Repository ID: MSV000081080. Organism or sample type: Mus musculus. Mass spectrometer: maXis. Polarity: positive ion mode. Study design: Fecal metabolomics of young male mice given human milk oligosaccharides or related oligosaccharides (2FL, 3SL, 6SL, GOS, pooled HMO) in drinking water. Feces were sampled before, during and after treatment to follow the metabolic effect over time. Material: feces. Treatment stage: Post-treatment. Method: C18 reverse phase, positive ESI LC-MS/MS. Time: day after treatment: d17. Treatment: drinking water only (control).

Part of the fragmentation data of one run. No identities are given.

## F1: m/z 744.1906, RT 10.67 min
(117.0912 87%)  (380.2473 55%)  (409.2692 52%)
(438.2919 65%)  (439.2810 71%)  (468.3018 85%)
(497.3221 64%)  (696.8138 100%)  (697.1443 69%)
(737.5114 78%)

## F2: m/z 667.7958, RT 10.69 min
(117.0919 5%)  (380.2469 5%)  (389.2531 5%)
(409.2700 5%)  (438.2941 5%)  (447.2979 6%)
(505.3404 5%)  (563.3822 4%)  (621.4230 5%)
(667.7945 100%)

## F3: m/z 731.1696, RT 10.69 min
(117.0911 3%)  (186.1248 3%)  (388.2435 3%)
(446.2856 4%)  (482.3175 3%)  (504.3333 3%)
(682.1287 5%)  (682.4656 3%)  (682.8066 5%)
(731.1689 100%)

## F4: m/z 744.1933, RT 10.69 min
(380.2499 54%)  (410.2599 59%)  (439.2842 61%)
(447.2957 67%)  (467.3128 69%)  (467.8116 58%)
(497.3233 100%)  (526.3472 67%)  (737.5076 78%)
(741.1712 69%)

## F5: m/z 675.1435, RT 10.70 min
(117.0919 79%)  (375.2387 68%)  (380.2487 65%)
(389.2529 65%)  (409.2718 100%)  (431.2844 89%)
(438.2921 87%)  (447.2927 95%)  (460.3090 73%)
(496.3330 70%)

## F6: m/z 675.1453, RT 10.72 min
(313.2011 57%)  (409.2697 66%)  (431.2816 56%)
(431.7858 49%)  (433.2829 50%)  (438.2911 73%)
(447.2981 100%)  (460.3048 52%)  (489.8323 40%)
(491.3250 45%)

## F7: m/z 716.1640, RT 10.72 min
(108.0852 6%)  (361.2284 8%)  (380.2532 7%)
(424.2799 7%)  (438.2914 7%)  (482.8217 6%)
(667.4613 14%)  (667.7959 17%)  (668.1299 14%)
(716.1611 100%)

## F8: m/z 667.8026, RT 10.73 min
(117.0938 2%)  (389.2593 3%)  (409.2735 4%)
(438.2951 4%)  (447.3036 5%)  (496.3368 3%)
(505.3452 4%)  (563.3893 3%)  (621.4317 3%)
(667.8025 100%)

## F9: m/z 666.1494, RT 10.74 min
(380.2516 50%)  (389.2589 74%)  (409.2768 68%)
(438.2953 63%)  (447.3015 100%)  (467.3179 59%)
(496.3418 43%)  (505.3460 88%)  (563.3896 71%)
(621.4301 55%)

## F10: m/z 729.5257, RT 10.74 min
(380.2516 60%)  (446.2947 59%)  (467.3162 61%)
(475.3139 100%)  (562.3771 65%)  (621.4314 63%)
(679.4711 67%)  (682.1409 94%)  (682.4754 82%)
(682.8140 60%)

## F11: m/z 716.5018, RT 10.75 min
(117.0943 4%)  (313.2078 3%)  (395.2589 4%)
(424.2781 3%)  (511.3425 3%)  (667.4698 5%)
(667.8066 5%)  (668.1374 6%)  (679.4783 3%)
(716.5021 100%)

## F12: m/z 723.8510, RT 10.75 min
(388.2490 54%)  (409.2780 41%)  (475.3159 48%)
(504.3420 38%)  (667.4684 99%)  (667.7990 94%)
(668.1418 100%)  (668.4741 53%)  (682.1407 41%)
(682.4816 40%)
